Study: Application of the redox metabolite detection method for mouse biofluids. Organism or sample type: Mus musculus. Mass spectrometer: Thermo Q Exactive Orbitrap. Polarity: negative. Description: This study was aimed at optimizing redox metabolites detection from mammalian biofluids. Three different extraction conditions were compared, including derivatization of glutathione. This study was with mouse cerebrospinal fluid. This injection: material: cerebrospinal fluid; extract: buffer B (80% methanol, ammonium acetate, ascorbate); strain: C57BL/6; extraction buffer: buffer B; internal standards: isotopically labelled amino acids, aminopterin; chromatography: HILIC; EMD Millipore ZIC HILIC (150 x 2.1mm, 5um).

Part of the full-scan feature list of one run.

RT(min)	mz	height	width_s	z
2.29	394.966	6.9e4	5	-
2.29	72.993	2.9e4	23	-
2.29	166.015	2.8e4	21	-
2.29	171.031	2.6e4	12	-
2.29	159.066	2.4e4	41	-
2.29	206.047	2.2e4	9	-
2.29	123.020	2.2e4	6	-
2.29	213.004	1.7e4	6	-
2.32	262.057	7.6e4	6	-
2.32	158.046	6.0e4	9	-
2.32	151.999	4.1e4	11	-
2.32	289.057	2.9e4	9	-
2.32	225.008	2.1e4	9	-
2.34	229.035	4.9e4	10	-
2.34	145.087	3.1e4	17	-
2.34	271.046	3.0e4	12	-
2.34	141.056	2.4e4	9	-
2.34	227.129	2.1e4	12	-
2.34	239.129	1.9e4	12	-
2.34	346.042	1.8e4	6	-
2.37	228.161	4.9e4	6	-
2.37	188.057	4.4e4	11	-
2.37	398.074	3.0e4	8	-
2.37	173.009	2.6e4	11	-
2.37	153.092	2.3e4	17	-
2.37	133.014	2.2e4	21	-
2.39	184.025	9.2e4	12	-
2.39	185.028	7.7e4	8	-
2.39	168.030	5.2e4	11	-
2.39	127.077	4.9e4	18	-
2.39	360.240	2.4e4	6	-
2.39	262.153	2.3e4	5	-
2.41	235.007	7.5e4	14	-
2.41	254.067	2.0e4	12	-
2.42	333.047	1.1e5	6	1
2.42	226.036	1.0e5	5	-
2.42	287.041	4.8e4	11	-
2.42	199.025	4.8e4	9	-
2.42	298.057	4.0e4	6	-
2.42	202.036	3.8e4	11	-
2.42	315.182	3.7e4	4	-
2.42	131.036	3.3e4	11	-
2.42	270.062	3.3e4	5	-
2.42	124.988	3.1e4	6	-
2.42	286.057	3.1e4	9	-
2.42	154.943	3.1e4	8	-
2.42	407.084	2.9e4	8	-
2.42	143.035	2.8e4	12	-
2.42	159.103	2.7e4	41	-
2.42	151.076	2.6e4	29	-
2.42	187.134	2.5e4	12	-
2.42	142.051	2.3e4	20	-
2.42	444.070	2.2e4	6	-
2.42	197.958	2.2e4	9	-
2.42	136.974	2.0e4	8	-
2.42	185.046	1.8e4	9	-
2.42	365.073	1.8e4	9	-
2.44	309.102	9.3e4	4	-
2.44	394.966	7.9e4	4	-
2.44	314.052	3.1e4	11	-
2.44	378.044	2.0e4	5	-
2.44	183.041	9.1e4	8	-
2.44	213.964	9.0e4	9	-
2.44	196.025	8.6e4	8	-
2.44	193.025	7.2e4	8	-
2.44	196.011	6.5e4	11	-
2.44	257.030	6.2e4	8	-
2.44	183.103	4.2e4	32	-
2.44	199.098	4.0e4	41	-
2.44	234.062	3.7e4	7	-
2.44	169.015	3.5e4	20	-
2.44	344.063	3.4e4	6	-
2.44	430.091	3.1e4	3	-
2.44	140.035	3.1e4	36	-
2.44	93.019	2.9e4	12	-
2.44	210.041	2.9e4	21	-
2.44	157.051	2.7e4	29	-
2.44	133.066	2.7e4	27	-
2.44	360.058	2.6e4	6	-
2.44	238.128	2.5e4	22	-
2.44	300.036	2.5e4	12	-
2.44	272.078	2.4e4	5	-
2.44	414.097	2.4e4	3	-
2.44	198.041	2.3e4	29	-
2.44	194.940	2.1e4	12	-
2.44	215.093	2.1e4	9	-
2.44	356.063	2.0e4	5	-
2.44	139.077	1.9e4	9	-
2.44	166.023	1.8e4	21	-
2.44	397.070	1.8e4	6	-
2.44	331.031	1.7e4	6	-
2.44	166.066	1.7e4	11	-
2.47	199.007	6.1e4	9	-
2.47	241.145	4.2e4	24	-
2.47	304.068	3.0e4	11	-
2.47	173.118	2.8e4	15	-
2.47	281.078	2.8e4	8	-
2.47	88.988	2.5e4	33	-
2.47	344.121	2.3e4	5	-
2.47	149.061	2.3e4	9	-
2.47	154.051	2.2e4	9	-
2.47	196.062	2.2e4	11	-
2.47	299.044	2.0e4	6	-
2.47	182.964	1.9e4	23	-
2.47	235.134	1.8e4	6	-
2.47	201.077	1.7e4	14	-
2.49	134.047	3.8e4	15	-
2.49	170.082	2.6e4	26	-
2.49	156.943	2.1e4	6	-
2.49	400.869	1.9e4	8	-
2.49	144.030	1.7e4	6	-
2.51	282.911	4.8e4	11	-
2.52	172.991	4.1e4	11	-
2.52	123.009	2.1e4	53	-
2.52	350.870	2.0e4	8	-
2.54	294.904	3.8e4	20	-
2.54	190.975	1.1e5	11	-
2.54	182.046	7.6e4	18	-
2.54	298.943	6.9e4	5	-
2.54	273.062	5.5e4	14	1
2.54	234.925	4.5e4	8	-
2.54	192.972	3.4e4	9	-
2.54	257.981	3.0e4	6	-
2.54	312.914	2.1e4	36	-
2.57	171.012	1.1e5	14	-
2.57	206.950	8.3e4	179	-
2.57	236.923	5.4e4	6	-
2.57	212.057	4.3e4	18	-
2.57	93.019	3.9e4	9	-
2.57	107.050	3.2e4	62	-
2.57	327.036	2.6e4	17	-
2.57	316.068	2.2e4	12	-
2.57	254.031	2.0e4	5	-
2.57	222.915	1.9e4	6	-
2.59	137.024	3.8e4	26	-
2.62	180.034	5.4e4	18	-
2.62	111.045	3.2e4	48	-
2.62	166.015	2.1e4	21	-
2.62	130.999	2.0e4	12	-
2.62	80.012	1.8e4	6	-
2.62	265.164	1.8e4	15	-
2.64	161.046	6.6e4	21	-
2.64	153.031	5.8e4	17	-
2.64	136.017	4.2e4	12	-
2.64	213.004	4.1e4	14	-
2.64	93.019	3.6e4	8	-
2.64	136.974	2.9e4	12	-
2.64	105.056	2.5e4	33	-
2.64	172.025	2.3e4	23	-
2.64	277.217	1.8e4	6	-
2.66	394.965	9.2e4	5	-
2.67	159.030	4.3e4	21	-
2.67	345.047	3.0e4	9	-
2.67	346.042	2.8e4	5	-
2.67	236.048	2.1e4	17	-
2.67	167.038	2.0e4	23	-
2.67	125.097	2.0e4	12	-
2.67	141.056	1.8e4	18	-
2.70	149.001	1.0e5	12	-
2.70	152.983	8.0e4	12	-
2.70	226.036	7.8e4	14	-
2.70	229.035	6.8e4	20	-
2.70	225.161	3.3e4	4	-
2.70	329.052	2.0e4	9	-
2.70	173.118	1.9e4	12	-
2.70	168.030	1.8e4	15	-
2.72	131.071	5.1e4	18	-
2.72	242.031	3.4e4	14	-
2.72	297.025	3.3e4	12	-
2.72	173.082	2.8e4	104	-
2.72	269.212	2.6e4	4	-
2.72	180.989	2.1e4	11	-
2.72	167.046	2.0e4	12	-
2.72	145.087	1.8e4	12	-
2.72	406.100	1.7e4	12	-
2.75	181.992	3.0e4	6	-
2.75	210.041	2.7e4	21	-
2.75	149.061	2.4e4	6	-
2.75	242.067	2.2e4	23	-
2.75	223.077	2.1e4	5	-
2.75	254.067	1.9e4	6	-
2.75	213.016	1.8e4	17	-
2.75	326.052	1.7e4	12	-
2.77	332.063	2.8e4	15	-
2.77	214.036	1.2e5	21	-
2.77	257.050	6.2e4	12	-
2.77	238.036	6.2e4	14	-
2.77	196.025	2.7e4	11	-
2.77	247.046	2.6e4	12	-
2.77	94.983	2.1e4	6	-
2.77	301.057	2.0e4	6	-
2.77	319.031	1.9e4	9	-
2.79	243.051	4.9e4	14	-
2.80	244.046	7.3e4	18	1
2.80	170.046	6.9e4	17	-
2.80	310.042	2.9e4	8	-
2.82	220.147	3.8e4	5	-
2.82	133.066	3.1e4	18	-
2.82	231.015	2.7e4	6	-
2.82	159.103	2.3e4	50	-
2.82	307.264	2.0e4	6	-
2.82	251.096	1.7e4	5	-
2.85	141.019	3.8e4	30	-
2.85	116.035	3.4e4	36	-
2.85	224.020	3.3e4	15	-
2.85	155.072	2.7e4	29	-
2.85	199.134	2.1e4	18	-
2.85	465.305	2.1e4	26	-
2.85	227.129	2.0e4	23	-
2.87	188.986	4.5e4	14	-
2.87	194.082	3.0e4	38	-
2.87	204.051	2.9e4	18	-
2.87	180.989	2.1e4	6	-
2.87	282.911	1.8e4	9	-
2.89	238.128	1.8e4	15	-
2.90	233.030	1.1e5	12	-
2.90	144.030	6.7e4	20	-
2.90	200.020	4.6e4	15	-
2.90	257.982	3.9e4	6	-
2.90	298.943	3.5e4	5	-
2.90	277.145	3.3e4	5	-
2.90	98.949	3.1e4	11	-
2.90	173.046	2.8e4	45	-
2.90	133.014	2.4e4	27	-
2.90	191.108	2.3e4	15	-
2.90	263.041	2.0e4	12	-
2.90	108.020	1.8e4	9	-
2.92	291.036	1.1e5	18	-
2.92	169.062	6.9e4	14	-
2.92	98.996	4.1e4	15	-
2.92	323.062	4.1e4	21	-
2.92	213.040	3.8e4	17	-
2.92	330.047	3.2e4	15	-
2.92	159.066	3.2e4	21	-
2.92	157.062	3.0e4	20	-
2.92	165.997	2.1e4	32	-
2.92	168.030	2.1e4	6	-
2.92	443.095	2.1e4	15	-
2.92	395.390	1.9e4	15	-
2.95	172.025	1.1e5	15	-
2.95	157.006	1.0e5	11	-
2.95	185.046	4.0e4	11	-
2.95	127.040	2.8e4	125	-
2.95	225.041	2.3e4	21	-
2.95	277.057	2.2e4	20	-
2.95	339.327	1.9e4	11	-
2.95	112.004	1.9e4	9	-
2.95	257.925	1.9e4	11	-
2.97	157.066	5.2e4	11	-
2.97	157.003	4.7e4	14	-
2.97	157.036	4.6e4	11	-
2.97	138.056	2.5e4	14	-
2.97	72.993	2.2e4	9	-
2.97	236.096	2.0e4	5	-
2.97	270.062	1.9e4	14	-
2.97	277.217	1.7e4	6	-
2.97	211.025	1.7e4	8	-
3.00	190.036	1.1e5	15	-
3.00	152.983	9.4e4	5	-
3.00	142.051	6.3e4	15	-
3.00	167.046	3.8e4	18	-
3.00	125.024	3.7e4	27	-
3.00	386.073	3.1e4	14	-
3.00	153.092	2.9e4	38	-
3.00	255.051	2.4e4	12	-
3.00	123.020	2.3e4	27	-
3.00	262.153	2.1e4	11	-
3.00	100.946	2.1e4	8	-
3.00	241.992	1.8e4	6	-
3.00	212.020	1.7e4	9	-
3.00	166.051	1.7e4	45	-
3.02	293.051	1.2e5	17	1
3.02	157.025	7.6e4	11	-
3.02	257.067	7.2e4	20	-
3.02	156.961	4.8e4	11	-
3.02	274.029	3.0e4	16	-
3.02	397.228	2.3e4	5	-
3.02	249.171	2.0e4	21	-
3.02	261.062	2.0e4	8	-
3.02	152.043	1.8e4	8	-
3.05	186.041	9.0e4	27	-
3.05	272.041	5.4e4	20	-
3.05	262.057	3.7e4	17	-
3.05	252.073	2.8e4	5	-
3.05	178.051	2.3e4	14	-
3.05	295.228	1.9e4	5	-
3.05	374.073	1.8e4	14	-
3.05	341.115	1.7e4	6	-
3.07	105.936	9.5e4	20	-
3.07	132.929	9.2e4	17	-
3.07	223.134	2.0e4	5	-
3.07	233.191	1.9e4	8	-
3.07	307.264	1.8e4	5	-
3.07	170.010	1.8e4	14	-
3.09	311.296	2.3e4	8	-
3.10	93.019	3.7e4	11	-
3.10	212.835	3.3e4	11	-
3.10	184.938	2.6e4	21	-
3.10	268.236	2.3e4	11	-
3.10	232.046	2.3e4	8	-
3.10	141.056	2.0e4	30	-
3.10	282.911	1.8e4	11	-
3.12	116.934	1.2e5	17	-
3.12	173.009	5.9e4	15	-
3.12	125.900	5.7e4	5	-
3.12	194.869	3.8e4	11	-
3.12	169.098	3.4e4	38	-
3.12	163.113	3.1e4	63	-
3.12	159.066	3.0e4	18	-
3.12	223.798	2.8e4	5	-
3.12	199.134	2.6e4	36	-
3.12	285.025	2.4e4	12	-
3.12	125.097	2.1e4	26	-
3.12	127.015	1.9e4	14	-
3.12	310.878	1.9e4	11	-
3.12	241.083	1.7e4	8	-
3.14	297.073	6.0e4	16	-
3.14	327.036	2.5e4	6	-
3.14	419.064	2.2e4	6	-
3.15	394.965	1.2e5	3	-
3.15	289.020	8.1e4	8	-
3.15	309.174	7.0e4	12	1
3.15	154.943	6.0e4	21	-
3.15	127.004	5.4e4	38	-
3.15	299.997	5.1e4	13	-
3.15	107.934	4.5e4	20	-
3.15	232.925	4.3e4	8	-
3.15	214.833	3.9e4	12	-
3.15	196.867	3.7e4	9	-
3.15	94.993	3.5e4	113	-
3.15	142.999	3.1e4	8	-
3.15	267.144	3.0e4	6	-
3.15	136.948	2.9e4	23	-
3.15	90.010	2.5e4	6	-
3.15	156.942	2.4e4	17	-
3.15	301.020	2.3e4	17	-
3.15	201.113	2.3e4	24	-
3.15	294.135	2.3e4	21	-
3.15	302.052	2.2e4	9	-
3.15	315.036	2.2e4	12	-
3.15	225.796	2.2e4	9	-
3.15	359.026	2.1e4	14	-
3.15	482.349	2.0e4	9	-
3.15	145.087	2.0e4	11	-
3.15	130.051	1.9e4	14	-
3.15	298.943	1.9e4	5	-
3.15	130.993	1.8e4	8	-
3.15	295.207	1.7e4	6	-
3.17	225.150	1.8e4	3	-
3.17	309.009	1.7e4	12	-
3.20	93.019	3.3e4	9	-
3.20	157.051	2.8e4	18	-
3.20	159.013	2.5e4	14	-
3.20	166.999	2.4e4	18	-
3.20	151.077	2.2e4	12	-
3.20	156.943	2.1e4	8	-
3.20	180.034	1.9e4	18	-
3.20	312.914	1.8e4	3	-
3.20	290.091	1.8e4	11	-
3.20	166.015	1.7e4	15	-
3.22	143.035	8.6e4	20	-
3.22	316.068	6.4e4	29	-
3.22	153.986	5.3e4	14	-
3.22	186.114	3.7e4	17	-
3.22	131.035	3.0e4	48	-
3.22	252.994	2.0e4	5	-
3.22	128.012	2.0e4	9	-
3.22	182.964	2.0e4	6	-
3.22	167.038	1.9e4	8	-
3.22	96.970	1.7e4	6	-
3.25	130.999	1.1e5	14	-
3.25	213.514	6.8e4	15	-
3.25	134.047	3.7e4	57	-
3.25	100.017	2.1e4	11	-
3.25	163.025	1.9e4	15	-
3.25	156.942	1.9e4	6	-
3.25	257.030	1.8e4	8	-
3.25	297.280	1.7e4	14	-
3.27	397.227	1.9e4	12	-
3.27	283.057	9.1e4	14	-
3.27	327.036	6.3e4	5	-
3.27	299.041	5.5e4	15	-
3.27	187.034	5.2e4	8	-
3.27	317.052	3.3e4	15	-
3.27	244.046	3.1e4	7	-
3.27	159.030	2.7e4	14	-
3.27	105.056	2.7e4	6	-
3.27	186.017	2.6e4	18	-
3.27	136.949	2.6e4	23	-
3.27	194.082	2.3e4	41	-
3.27	136.974	2.3e4	30	-
3.27	133.066	2.3e4	47	-
3.27	332.063	2.1e4	5	-
3.30	202.036	4.3e4	15	-
3.30	288.955	4.2e4	18	-
3.30	107.050	3.3e4	24	-
3.30	292.068	3.0e4	18	-
3.30	298.943	2.9e4	3	-
3.30	377.037	2.8e4	15	-
3.30	141.019	2.5e4	12	-
